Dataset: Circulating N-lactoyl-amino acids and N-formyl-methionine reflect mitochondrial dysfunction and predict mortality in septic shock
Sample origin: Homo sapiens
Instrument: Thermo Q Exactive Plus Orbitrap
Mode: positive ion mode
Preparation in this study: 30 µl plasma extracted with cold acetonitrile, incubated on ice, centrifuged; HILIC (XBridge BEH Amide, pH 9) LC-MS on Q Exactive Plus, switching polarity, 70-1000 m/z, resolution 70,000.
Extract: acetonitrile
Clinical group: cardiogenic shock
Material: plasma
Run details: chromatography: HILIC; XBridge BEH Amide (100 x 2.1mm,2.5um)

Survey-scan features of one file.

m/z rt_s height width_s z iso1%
123.079 84 2.1e8 5 - -
124.087 84 1.4e8 5 - -
99.055 84 6.4e6 5 - -
83.060 84 2.7e6 5 - -
74.097 85 5.5e8 6 - -
118.123 85 4.4e6 6 - -
100.112 85 3.5e6 5 - -
88.076 85 3.1e6 5 - -
116.107 85 2.7e6 5 - -
646.031 87 1.7e7 5 1 28
322.143 87 1.4e7 3 - -
362.117 87 1.4e7 5 1 18
248.022 87 9.5e6 5 - -
277.085 87 9.3e6 3 1 10
230.085 87 6.1e6 3 - -
373.285 87 4.2e6 5 - -
265.049 87 2.8e6 5 - -
208.191 87 2.5e6 3 - -
350.174 87 2.2e6 3 - -
335.138 87 2.2e6 3 - -
232.027 88 1.8e8 5 1 9
249.054 88 3.4e7 6 1 8
584.263 88 1.1e7 3 - -
349.133 88 1.0e7 5 1 17
198.058 88 9.0e6 5 1 10
585.269 88 7.4e6 3 1 30
581.239 88 2.9e6 5 1 41
168.065 88 2.1e6 5 - -
144.982 88 1.8e6 5 - -
81.070 88 1.6e6 6 - -
346.122 89 5.5e7 6 1 19
262.038 89 6.0e6 7 1 12
818.605 89 3.5e6 6 1 46
273.054 89 2.6e6 6 1 11
182.081 89 2.0e6 6 1 9
279.064 89 1.9e6 7 - -
806.569 90 7.6e7 6 1 51
808.583 90 3.9e7 6 1 44
834.600 90 1.9e7 6 1 53
794.605 90 1.5e7 6 1 47
766.574 90 7.4e6 6 1 45
378.111 90 6.3e6 6 1 16
832.584 90 5.7e6 6 1 56
792.589 90 5.0e6 5 1 51
89.617 90 4.1e6 5 - -
153.074 90 4.0e6 6 1 9
820.619 90 2.3e6 6 1 48
414.270 90 1.6e6 5 - -
822.634 90 1.5e6 6 1 51
89.841 90 1.5e6 5 - -
370.243 90 1.5e6 6 1 19
782.569 91 1.6e8 6 1 49
810.600 91 5.5e7 7 1 46
780.553 91 1.1e7 6 1 49
768.589 91 7.5e6 6 1 49
87.062 91 4.3e6 5 - -
84.395 91 3.3e6 5 1 10
87.398 91 2.0e6 5 1 14
796.583 91 1.8e6 6 1 60
152.071 92 1.1e8 6 1 9
786.600 92 5.9e7 9 1 48
86.950 92 7.3e6 7 - -
617.999 92 5.5e6 6 1 26
84.507 92 2.5e6 3 - -
87.174 92 2.4e6 6 - -
110.060 92 2.3e6 10 - -
742.574 92 1.9e6 9 1 47
768.553 92 1.5e6 7 1 43
86.949 92 1.5e6 8 - -
758.570 94 2.7e8 8 1 47
756.554 94 1.1e7 7 1 46
772.585 94 3.2e6 8 1 44
744.553 94 2.1e6 8 1 49
730.538 94 1.9e6 7 1 45
137.071 94 1.7e6 17 - -
84.284 95 1.5e7 6 - -
185.082 95 1.4e7 6 1 8
732.553 95 8.9e6 8 1 44
74.097 95 5.0e6 8 - -
84.282 95 3.3e6 6 - -
409.179 96 1.2e7 6 1 22
734.568 96 3.6e6 8 1 46
798.564 96 1.6e6 6 1 56
631.979 96 1.5e6 5 1 22
426.358 97 2.7e7 3 1 25
701.559 97 2.1e7 5 1 43
703.574 97 2.0e7 5 1 43
403.361 97 1.8e7 3 1 24
424.342 97 1.6e7 3 1 27
400.342 97 1.1e7 3 1 26
398.326 97 5.8e6 5 1 26
729.590 97 4.8e6 5 1 46
675.543 97 4.4e6 5 1 37
774.564 97 4.2e6 5 1 49
811.666 97 3.8e6 6 1 49
633.994 97 3.2e6 3 - -
207.149 97 3.0e6 6 1 14
114.091 97 2.9e6 8 1 9
362.117 97 2.7e6 7 - -
184.073 97 2.5e6 16 1 5
